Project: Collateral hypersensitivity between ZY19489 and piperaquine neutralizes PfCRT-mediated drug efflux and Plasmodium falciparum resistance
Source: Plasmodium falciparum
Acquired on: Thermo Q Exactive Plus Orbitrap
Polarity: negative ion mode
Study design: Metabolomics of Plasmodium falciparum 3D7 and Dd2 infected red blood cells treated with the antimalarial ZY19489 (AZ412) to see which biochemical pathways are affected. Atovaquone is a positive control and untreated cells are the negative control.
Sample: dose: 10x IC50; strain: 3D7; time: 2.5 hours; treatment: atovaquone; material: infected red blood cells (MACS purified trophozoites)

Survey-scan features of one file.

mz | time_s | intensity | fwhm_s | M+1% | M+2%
340.214 | 1096 | 2.3e6 | 6 | 19 | 2
450.300 | 1098 | 9.8e5 | 5 | 27 | 3
455.314 | 1098 | 9.8e5 | 8 | 26 | 4
507.346 | 1099 | 6.8e5 | 6 | 27 | -
253.193 | 1100 | 7.0e5 | 7 | 15 | -
453.299 | 1101 | 4.5e7 | 5 | 28 | 4
475.280 | 1101 | 2.6e6 | 6 | 28 | 4
332.171 | 1102 | 5.7e6 | 13 | 13 | 1
331.174 | 1102 | 2.8e6 | 13 | 1 | 26
308.149 | 1102 | 6.2e5 | 14 | - | -
272.151 | 1102 | 1.2e6 | 5 | 14 | -
258.172 | 1103 | 2.1e6 | 5 | 15 | -
258.136 | 1103 | 8.7e5 | 5 | 13 | -
467.314 | 1104 | 1.2e6 | 5 | 29 | 4
469.330 | 1104 | 7.9e5 | 11 | 26 | 3
302.198 | 1105 | 9.4e5 | 7 | 16 | -
296.188 | 1107 | 5.8e6 | 7 | 17 | -
346.187 | 1107 | 1.1e6 | 6 | 14 | -
274.204 | 1108 | 1.3e6 | 7 | 16 | -
270.172 | 1110 | 1.6e6 | 7 | 16 | -
282.172 | 1112 | 1.2e6 | 6 | 16 | -
437.304 | 1113 | 1.1e6 | 6 | 29 | 3
311.199 | 1113 | 1.8e6 | 6 | 17 | -
453.299 | 1115 | 3.3e6 | 5 | 28 | 3
300.219 | 1115 | 8.5e5 | 6 | 18 | -
264.198 | 1116 | 3.0e6 | 7 | 17 | 1
525.357 | 1116 | 6.3e5 | 6 | 27 | 4
298.203 | 1117 | 1.8e7 | 4 | 17 | 1
334.180 | 1117 | 7.3e5 | 6 | 19 | 30
404.229 | 1118 | 9.2e5 | 7 | 16 | -
307.156 | 1118 | 8.3e5 | 5 | 19 | -
268.193 | 1118 | 1.6e6 | 8 | 16 | -
286.167 | 1118 | 9.5e5 | 7 | 14 | -
268.157 | 1121 | 1.0e6 | 6 | 15 | -
258.172 | 1121 | 9.7e5 | 7 | 14 | -
356.209 | 1122 | 7.1e5 | 7 | 21 | -
343.262 | 1124 | 9.0e5 | 8 | 20 | -
256.157 | 1124 | 5.8e5 | 9 | 13 | -
282.209 | 1124 | 1.2e6 | 7 | 16 | -
280.193 | 1126 | 2.9e6 | 7 | 18 | 1
312.219 | 1127 | 9.2e5 | 12 | 18 | -
295.204 | 1129 | 6.4e5 | 11 | 18 | -
413.304 | 1130 | 6.2e5 | 6 | 23 | -
342.303 | 1130 | 8.2e5 | 5 | 21 | -
306.193 | 1131 | 5.0e6 | 6 | 15 | 1
487.341 | 1132 | 6.5e5 | 4 | 24 | -
346.186 | 1133 | 2.1e6 | 5 | 14 | 2
345.190 | 1133 | 1.0e6 | 5 | 12 | 28
481.330 | 1133 | 7.1e5 | 4 | 28 | -
399.324 | 1133 | 4.5e6 | 7 | 24 | 2
316.214 | 1133 | 1.5e6 | 8 | 18 | -
339.303 | 1133 | 1.1e6 | 7 | 22 | -
296.188 | 1134 | 6.0e6 | 8 | 17 | 1
253.145 | 1134 | 9.8e5 | 5 | 16 | -
298.276 | 1134 | 8.9e5 | 12 | 20 | -
402.213 | 1134 | 7.4e5 | 7 | 17 | -
284.224 | 1135 | 1.0e6 | 7 | 18 | -
338.199 | 1135 | 8.4e5 | 6 | 19 | -
278.177 | 1135 | 7.9e5 | 6 | 17 | -
328.287 | 1137 | 9.1e5 | 5 | 20 | -
401.340 | 1137 | 8.2e5 | 16 | 25 | -
342.230 | 1141 | 2.0e6 | 7 | 18 | 2
282.209 | 1142 | 3.1e6 | 8 | 17 | 1
326.199 | 1142 | 7.1e5 | 8 | 18 | -
343.262 | 1143 | 1.9e6 | 7 | 20 | -
282.172 | 1143 | 6.7e5 | 14 | - | -
367.298 | 1144 | 7.3e5 | 16 | - | -
342.303 | 1144 | 7.2e5 | 7 | 21 | -
445.189 | 1145 | 6.1e5 | 5 | 25 | -
315.230 | 1146 | 1.1e6 | 18 | 17 | -
302.199 | 1146 | 8.4e5 | 6 | 15 | -
348.202 | 1146 | 9.0e5 | 6 | 14 | 25
335.212 | 1146 | 6.6e5 | 8 | 15 | 32
281.225 | 1147 | 1.2e6 | 6 | 17 | -
384.241 | 1147 | 1.1e6 | 5 | 22 | -
314.199 | 1148 | 7.2e5 | 17 | 15 | -
395.293 | 1148 | 6.2e5 | 9 | 26 | -
310.204 | 1149 | 9.4e6 | 5 | 18 | 1
385.272 | 1149 | 3.1e6 | 6 | 21 | 2
328.287 | 1150 | 6.6e5 | 6 | 20 | -
381.277 | 1151 | 9.7e5 | 6 | 21 | -
312.292 | 1152 | 5.3e6 | 5 | 20 | 2
374.310 | 1152 | 9.8e5 | 5 | 20 | -
254.177 | 1155 | 2.2e6 | 6 | 16 | -
326.235 | 1155 | 9.1e6 | 5 | 19 | 2
266.213 | 1155 | 2.5e6 | 5 | 17 | -
312.219 | 1155 | 7.4e5 | 7 | 20 | -
396.325 | 1155 | 6.2e5 | 5 | 23 | -
280.193 | 1156 | 4.4e6 | 6 | 17 | 2
354.230 | 1156 | 3.6e6 | 6 | 19 | 2
300.219 | 1156 | 9.1e5 | 8 | 17 | -
383.257 | 1156 | 1.3e6 | 10 | 21 | -
282.208 | 1157 | 2.1e6 | 6 | 16 | -
375.280 | 1157 | 6.4e5 | 6 | 22 | 32
416.023 | 1157 | 5.9e6 | 4 | 9 | 5
399.324 | 1157 | 4.6e6 | 6 | 24 | 2
340.214 | 1157 | 1.9e6 | 11 | 20 | -
266.177 | 1157 | 6.5e5 | 19 | 17 | -
284.188 | 1158 | 7.1e5 | 8 | 15 | -
335.212 | 1158 | 6.7e5 | 9 | - | -
359.256 | 1159 | 1.8e6 | 9 | 21 | -
284.224 | 1159 | 8.5e5 | 11 | 16 | -
296.188 | 1159 | 6.4e6 | 6 | 17 | 1
293.177 | 1159 | 2.4e6 | 5 | 17 | -
295.204 | 1159 | 1.1e6 | 10 | 17 | -
402.213 | 1160 | 5.9e5 | 5 | 18 | -
310.204 | 1160 | 3.3e6 | 6 | 18 | 1
256.193 | 1160 | 1.6e6 | 10 | - | -
278.177 | 1161 | 6.7e5 | 9 | 18 | -
369.241 | 1162 | 2.9e6 | 5 | 21 | -
374.310 | 1162 | 1.1e6 | 10 | 21 | -
397.309 | 1162 | 6.9e5 | 7 | 23 | -
312.292 | 1163 | 6.4e6 | 9 | 20 | 2
348.267 | 1163 | 4.3e6 | 5 | 22 | 2
353.246 | 1163 | 4.3e6 | 6 | 22 | 2
384.244 | 1164 | 1.0e6 | 5 | 22 | 31
373.272 | 1164 | 7.1e5 | 12 | 23 | -
343.261 | 1166 | 9.8e6 | 5 | 21 | 2
276.161 | 1166 | 1.4e6 | 5 | 18 | -
342.303 | 1166 | 9.0e5 | 8 | 22 | -
428.314 | 1166 | 7.2e5 | 6 | 24 | -
328.214 | 1166 | 7.0e5 | 34 | 19 | 5
473.220 | 1166 | 1.5e7 | 5 | 29 | 5
342.230 | 1166 | 3.4e6 | 6 | 19 | 2
318.185 | 1166 | 1.5e6 | 6 | 19 | 31
269.188 | 1166 | 1.4e6 | 5 | 14 | -
459.204 | 1166 | 7.9e5 | 6 | 29 | -
305.165 | 1166 | 6.1e5 | 5 | 16 | 34
326.235 | 1168 | 3.6e6 | 6 | 20 | 2
389.259 | 1168 | 6.6e5 | 5 | 21 | 31
314.199 | 1169 | 1.2e6 | 5 | 18 | -
449.152 | 1170 | 1.0e6 | 5 | 19 | -
360.241 | 1170 | 7.1e5 | 7 | 19 | -
265.229 | 1171 | 6.3e6 | 5 | 17 | 1
341.246 | 1171 | 1.8e6 | 6 | 20 | -
325.251 | 1171 | 6.4e5 | 6 | 21 | -
380.245 | 1171 | 1.5e6 | 6 | 21 | -
300.219 | 1172 | 1.2e6 | 10 | 16 | -
422.296 | 1172 | 5.8e5 | 6 | 19 | -
326.307 | 1173 | 3.5e7 | 5 | 22 | 2
388.325 | 1173 | 5.3e6 | 6 | 22 | 2
387.329 | 1173 | 1.3e6 | 5 | 17 | 88
653.622 | 1173 | 1.0e6 | 4 | 43 | 10
367.261 | 1174 | 7.9e7 | 5 | 22 | 3
473.286 | 1174 | 5.6e6 | 6 | 24 | 3
735.530 | 1174 | 4.2e6 | 4 | 45 | 9
256.193 | 1174 | 2.0e6 | 6 | 15 | -
472.290 | 1174 | 2.8e6 | 6 | - | -
382.261 | 1174 | 8.3e5 | 11 | 20 | -
324.219 | 1174 | 7.5e5 | 7 | 21 | -
320.224 | 1174 | 6.5e5 | 6 | 24 | -
362.236 | 1175 | 8.2e5 | 6 | 26 | -
408.240 | 1175 | 6.4e5 | 6 | 23 | -
395.293 | 1176 | 5.6e6 | 6 | 25 | 3
366.303 | 1176 | 7.1e5 | 5 | 19 | -
677.488 | 1176 | 1.6e6 | 4 | 40 | 8
268.193 | 1177 | 1.7e7 | 5 | 17 | 1
374.217 | 1177 | 1.1e6 | 5 | 16 | -
383.257 | 1178 | 1.6e6 | 6 | 21 | -
578.419 | 1178 | 1.1e6 | 4 | 37 | 5
309.220 | 1178 | 4.1e6 | 5 | 19 | -
345.196 | 1178 | 3.8e6 | 5 | 17 | 32
447.136 | 1178 | 3.8e6 | 5 | 22 | 2
369.241 | 1178 | 2.9e6 | 5 | 20 | 20
299.235 | 1178 | 1.7e6 | 20 | 18 | -
335.272 | 1178 | 1.1e6 | 5 | 20 | -
435.288 | 1179 | 9.2e5 | 6 | 25 | -
449.152 | 1179 | 1.2e6 | 5 | 19 | -
349.251 | 1180 | 6.9e5 | 7 | 20 | -
394.261 | 1180 | 5.0e6 | 6 | 25 | 3
334.240 | 1180 | 1.8e6 | 6 | 22 | -
278.177 | 1181 | 1.2e6 | 6 | 17 | -
316.251 | 1182 | 7.5e5 | 5 | 18 | -
329.246 | 1183 | 1.0e6 | 5 | 19 | -
285.127 | 1183 | 6.4e5 | 4 | 15 | -
292.193 | 1183 | 5.9e5 | 6 | 18 | -
280.193 | 1184 | 3.4e6 | 7 | 17 | 2
359.257 | 1184 | 9.9e5 | 12 | 19 | -
467.267 | 1184 | 9.4e5 | 5 | 28 | -
275.187 | 1184 | 6.9e5 | 5 | 15 | -
395.245 | 1184 | 1.6e7 | 5 | 25 | 3
473.220 | 1184 | 8.9e6 | 6 | 29 | 5
431.222 | 1184 | 1.4e6 | 5 | 24 | 31
354.230 | 1186 | 7.3e6 | 6 | 20 | 2
342.230 | 1186 | 2.9e6 | 7 | 19 | -
270.208 | 1186 | 1.2e6 | 9 | 16 | -
330.185 | 1186 | 6.3e5 | 6 | 18 | 32
337.287 | 1186 | 2.4e6 | 5 | 22 | -
266.213 | 1186 | 1.3e6 | 5 | 18 | -
722.561 | 1186 | 7.0e5 | 4 | 43 | 11
330.230 | 1187 | 6.4e5 | 16 | 20 | -
326.308 | 1188 | 2.8e7 | 5 | 22 | 2
388.326 | 1188 | 4.7e6 | 6 | 22 | 2
409.345 | 1188 | 3.2e6 | 9 | 27 | 3
437.340 | 1188 | 3.1e6 | 5 | 28 | 3
432.332 | 1188 | 1.4e6 | 5 | 22 | -
387.329 | 1188 | 1.1e6 | 5 | - | -
252.161 | 1188 | 1.0e6 | 6 | 15 | -
350.235 | 1188 | 6.8e5 | 14 | 23 | -
431.336 | 1188 | 6.7e5 | 5 | 13 | 45
357.314 | 1188 | 9.3e5 | 5 | 22 | -
381.277 | 1190 | 5.2e6 | 5 | 23 | 2
351.267 | 1190 | 7.1e5 | 6 | 20 | -
487.302 | 1190 | 5.9e5 | 4 | 20 | -
369.277 | 1190 | 8.3e5 | 16 | 21 | -
254.213 | 1191 | 1.8e6 | 5 | 17 | -
341.246 | 1192 | 1.7e6 | 5 | 19 | -
336.202 | 1193 | 5.1e6 | 5 | 13 | 2
644.383 | 1193 | 7.6e5 | 4 | 38 | -
512.409 | 1193 | 7.2e5 | 3 | 32 | -
335.206 | 1193 | 2.6e6 | 5 | 7 | 25
292.195 | 1193 | 1.9e6 | 5 | 12 | 5
461.362 | 1193 | 1.2e6 | 3 | 28 | -
277.182 | 1194 | 3.8e6 | 3 | 18 | 2
616.365 | 1195 | 2.6e6 | 4 | 34 | 7
337.251 | 1195 | 6.6e5 | 6 | 23 | -
565.424 | 1195 | 9.2e5 | 5 | 36 | 5
421.157 | 1196 | 1.9e6 | 5 | 21 | 32
316.250 | 1196 | 1.7e6 | 6 | 19 | -
352.251 | 1196 | 6.7e5 | 8 | 21 | -
445.201 | 1197 | 1.9e7 | 5 | 24 | 4
394.261 | 1197 | 7.5e6 | 5 | 25 | 2
668.396 | 1197 | 2.2e6 | 3 | 39 | 9
431.186 | 1197 | 1.2e6 | 5 | 22 | -
370.217 | 1197 | 6.7e5 | 5 | 23 | 34
282.208 | 1197 | 1.6e7 | 5 | 18 | 1
388.234 | 1197 | 1.2e6 | 5 | 19 | -
387.238 | 1197 | 6.0e5 | 5 | 17 | 39
312.219 | 1198 | 2.1e6 | 9 | 20 | -
360.241 | 1198 | 1.8e6 | 6 | 21 | -
277.146 | 1198 | 9.8e5 | 7 | 18 | -
272.224 | 1199 | 1.0e6 | 5 | 16 | -
396.277 | 1199 | 2.3e6 | 8 | 23 | 3
359.257 | 1201 | 1.0e6 | 6 | 18 | 6
427.319 | 1201 | 7.0e5 | 8 | 25 | 21
453.372 | 1202 | 2.3e6 | 5 | 30 | 4
383.257 | 1203 | 8.8e5 | 6 | 21 | -
323.235 | 1203 | 1.0e6 | 6 | 18 | -
343.262 | 1204 | 1.6e6 | 6 | 19 | 4
413.304 | 1204 | 1.4e6 | 7 | 24 | -
257.167 | 1205 | 8.9e5 | 5 | 16 | -
263.214 | 1205 | 7.0e6 | 5 | 17 | 1
299.191 | 1205 | 8.0e5 | 5 | 20 | 31
357.241 | 1205 | 6.7e5 | 5 | 17 | -
332.246 | 1206 | 1.5e6 | 6 | 19 | -
428.875 | 1206 | 1.3e6 | 5 | 10 | 77
488.897 | 1206 | 1.2e6 | 5 | 12 | 81
426.878 | 1206 | 6.9e5 | 5 | 9 | -
486.900 | 1206 | 6.3e5 | 5 | 12 | -
409.309 | 1208 | 1.9e6 | 6 | 23 | 3
325.251 | 1208 | 5.2e6 | 5 | 20 | 2
371.329 | 1208 | 3.7e6 | 6 | 23 | 2
265.229 | 1208 | 6.8e5 | 5 | 18 | -
284.224 | 1209 | 2.9e6 | 9 | 17 | -
277.146 | 1209 | 8.2e5 | 5 | 16 | -
337.287 | 1209 | 7.4e5 | 9 | 22 | -
427.283 | 1209 | 6.1e5 | 11 | 24 | -
328.214 | 1210 | 1.5e6 | 5 | 19 | -
318.186 | 1210 | 1.2e6 | 5 | 17 | 32
282.209 | 1210 | 5.5e6 | 5 | 17 | 1
342.230 | 1210 | 3.2e6 | 5 | 20 | 2
299.235 | 1210 | 2.0e6 | 6 | 17 | -
335.212 | 1210 | 1.6e6 | 6 | 16 | 31
324.219 | 1211 | 1.6e6 | 5 | 21 | -
554.529 | 1211 | 8.7e5 | 8 | 35 | 6
368.246 | 1212 | 8.1e5 | 7 | 20 | -
358.261 | 1213 | 1.1e6 | 6 | 20 | -
417.324 | 1213 | 9.5e5 | 18 | - | -
292.193 | 1213 | 1.5e6 | 5 | 19 | -
425.304 | 1214 | 3.5e6 | 6 | 25 | 3
344.246 | 1214 | 1.5e6 | 24 | 20 | 4
361.272 | 1214 | 7.1e5 | 5 | 19 | -
401.259 | 1214 | 5.8e5 | 6 | 19 | 32
332.225 | 1214 | 8.6e5 | 5 | 23 | -
351.267 | 1215 | 7.9e6 | 6 | 22 | 2
310.240 | 1216 | 1.0e6 | 5 | 21 | -
393.278 | 1217 | 1.1e6 | 6 | 26 | -
356.246 | 1218 | 1.7e6 | 6 | 21 | -
413.105 | 1218 | 6.0e5 | 5 | 19 | -
394.309 | 1219 | 1.9e6 | 6 | 23 | -
370.265 | 1219 | 1.1e6 | 5 | 20 | 33
380.246 | 1219 | 6.1e5 | 6 | 23 | -
473.220 | 1219 | 4.0e6 | 10 | 29 | 5
411.288 | 1219 | 1.9e6 | 9 | 22 | -
387.244 | 1219 | 6.4e5 | 11 | 21 | 31
326.235 | 1221 | 2.1e7 | 5 | 20 | 2
568.544 | 1221 | 8.7e5 | 8 | 36 | 7
266.214 | 1221 | 7.0e5 | 6 | 19 | -
435.288 | 1221 | 6.0e5 | 8 | - | -
369.277 | 1221 | 1.9e6 | 6 | 21 | -
401.304 | 1221 | 6.5e5 | 9 | 22 | -
270.208 | 1223 | 4.3e6 | 5 | 17 | -
389.260 | 1223 | 2.2e6 | 7 | 18 | 31
423.325 | 1223 | 2.1e6 | 6 | 25 | 3
463.320 | 1223 | 1.1e6 | 6 | 30 | -
375.267 | 1223 | 8.5e5 | 5 | 22 | 21
359.257 | 1223 | 7.6e5 | 7 | 19 | -
413.304 | 1223 | 6.4e6 | 8 | 26 | 3
415.319 | 1223 | 1.2e6 | 13 | 24 | -
401.340 | 1223 | 1.2e6 | 10 | 24 | -
371.293 | 1224 | 6.1e5 | 12 | 23 | -
265.149 | 1225 | 2.3e6 | 4 | 14 | 5
342.230 | 1227 | 1.9e6 | 6 | 20 | -
343.262 | 1227 | 1.2e6 | 8 | 20 | -
353.283 | 1227 | 8.9e5 | 13 | 23 | -
399.288 | 1228 | 5.1e6 | 6 | 24 | 3
302.235 | 1228 | 9.3e5 | 5 | 18 | -
339.267 | 1228 | 7.2e5 | 5 | 23 | -
354.267 | 1228 | 7.4e5 | 6 | 20 | -
457.403 | 1228 | 6.3e5 | 15 | 29 | -
297.154 | 1228 | 5.8e5 | 7 | 17 | -
343.298 | 1231 | 1.9e6 | 5 | 21 | -
269.213 | 1231 | 7.4e5 | 6 | 16 | -
453.372 | 1232 | 2.5e6 | 6 | 30 | 4
357.278 | 1232 | 1.7e6 | 11 | 21 | -
425.340 | 1232 | 1.2e6 | 6 | 25 | -
340.215 | 1233 | 3.0e6 | 5 | 21 | 2
280.193 | 1233 | 1.9e6 | 5 | 18 | -
340.251 | 1234 | 2.8e6 | 5 | 20 | 2
393.351 | 1234 | 6.9e5 | 6 | 25 | -
425.304 | 1234 | 1.4e6 | 11 | 25 | 3
397.309 | 1234 | 6.7e5 | 6 | 26 | -
359.257 | 1235 | 8.1e5 | 5 | 19 | -
344.246 | 1235 | 1.1e6 | 5 | 21 | -
365.283 | 1235 | 6.2e5 | 6 | 25 | -
463.320 | 1237 | 6.4e5 | 6 | 29 | -
484.414 | 1237 | 6.4e5 | 6 | 27 | -
481.403 | 1237 | 6.3e5 | 14 | 29 | -
298.204 | 1238 | 6.5e5 | 5 | 17 | -
346.261 | 1238 | 6.5e5 | 5 | 20 | -
385.345 | 1243 | 6.4e5 | 5 | 24 | -
427.283 | 1243 | 8.1e5 | 9 | 23 | -
337.288 | 1244 | 4.0e6 | 11 | 23 | 2
415.320 | 1244 | 1.8e6 | 6 | 23 | -
399.305 | 1244 | 6.0e5 | 11 | 29 | -
391.275 | 1244 | 5.9e5 | 6 | 20 | 28
269.224 | 1245 | 1.4e6 | 8 | 16 | -
412.272 | 1245 | 1.1e6 | 5 | 25 | -
284.224 | 1245 | 8.1e5 | 5 | 15 | -
469.439 | 1245 | 7.5e5 | 9 | 31 | -
386.293 | 1245 | 1.5e6 | 6 | 23 | -
438.361 | 1246 | 1.6e6 | 8 | 30 | -
385.309 | 1247 | 5.5e6 | 5 | 23 | 3
361.265 | 1247 | 5.8e5 | 5 | 22 | 32
441.335 | 1248 | 1.5e6 | 9 | 27 | 4
311.170 | 1248 | 1.2e6 | 8 | 18 | 5
281.225 | 1250 | 1.4e6 | 6 | 16 | -
371.293 | 1252 | 7.5e6 | 5 | 22 | 2
433.311 | 1252 | 1.1e6 | 5 | 20 | -
477.318 | 1252 | 1.0e6 | 5 | 20 | -
449.304 | 1252 | 8.1e5 | 5 | 26 | -
345.277 | 1254 | 9.0e5 | 6 | 21 | -
334.240 | 1254 | 7.8e5 | 5 | 22 | -
284.224 | 1256 | 6.0e6 | 5 | 17 | 1
421.309 | 1256 | 7.2e5 | 6 | 29 | -
359.257 | 1256 | 6.0e5 | 5 | 18 | -
390.250 | 1257 | 6.5e5 | 5 | - | -
467.351 | 1257 | 5.9e5 | 23 | 25 | -
428.315 | 1257 | 4.8e6 | 5 | 24 | 3
455.424 | 1259 | 2.1e6 | 9 | 30 | 4
443.387 | 1260 | 8.7e5 | 6 | 28 | -
429.335 | 1260 | 8.3e5 | 6 | 24 | -
353.319 | 1261 | 7.3e5 | 6 | 23 | -
283.240 | 1262 | 1.7e7 | 5 | 17 | 1
345.258 | 1262 | 1.4e6 | 5 | 20 | -
389.266 | 1262 | 6.9e5 | 5 | 19 | -
389.293 | 1262 | 2.7e6 | 9 | 22 | 4
413.304 | 1262 | 1.4e6 | 6 | 25 | 3
455.388 | 1263 | 1.8e6 | 6 | 27 | 4
483.382 | 1264 | 6.0e5 | 7 | 27 | -
400.309 | 1265 | 1.7e6 | 6 | 24 | 3
354.267 | 1266 | 1.2e6 | 8 | 23 | -
293.181 | 1267 | 1.3e6 | 5 | 15 | 4
270.209 | 1268 | 7.1e5 | 5 | 16 | -
325.186 | 1268 | 1.4e6 | 7 | 19 | 5
481.403 | 1269 | 1.3e6 | 6 | 29 | 5
355.298 | 1269 | 5.9e5 | 9 | 23 | -
344.246 | 1270 | 3.1e6 | 6 | 20 | 3
401.304 | 1271 | 6.6e5 | 8 | 22 | -
438.361 | 1271 | 4.3e6 | 6 | 28 | 4
413.377 | 1273 | 4.4e6 | 6 | 27 | 3
283.240 | 1274 | 9.2e6 | 5 | 17 | 1
397.309 | 1274 | 3.0e6 | 6 | 25 | 3
475.394 | 1274 | 8.5e5 | 6 | 27 | -
425.304 | 1274 | 6.8e5 | 5 | 24 | -
428.351 | 1275 | 1.6e6 | 5 | 25 | 3
469.366 | 1275 | 7.0e5 | 18 | 32 | -
369.278 | 1276 | 7.0e5 | 6 | 20 | -
272.224 | 1277 | 2.4e6 | 5 | 16 | -
443.387 | 1278 | 5.9e5 | 6 | 26 | -
297.244 | 1279 | 8.7e5 | 7 | 20 | -
400.308 | 1280 | 5.0e6 | 6 | 25 | 3
371.293 | 1280 | 1.7e6 | 6 | 21 | 3
376.264 | 1280 | 8.5e5 | 5 | 20 | 33
674.186 | 1280 | 9.0e6 | 8 | 43 | 9
646.191 | 1280 | 7.9e6 | 8 | 42 | 9
632.176 | 1280 | 2.5e6 | 7 | 40 | 14
415.320 | 1280 | 1.8e6 | 7 | 25 | -
255.234 | 1281 | 8.4e6 | 9 | 17 | 1
317.252 | 1281 | 8.0e5 | 9 | 18 | -
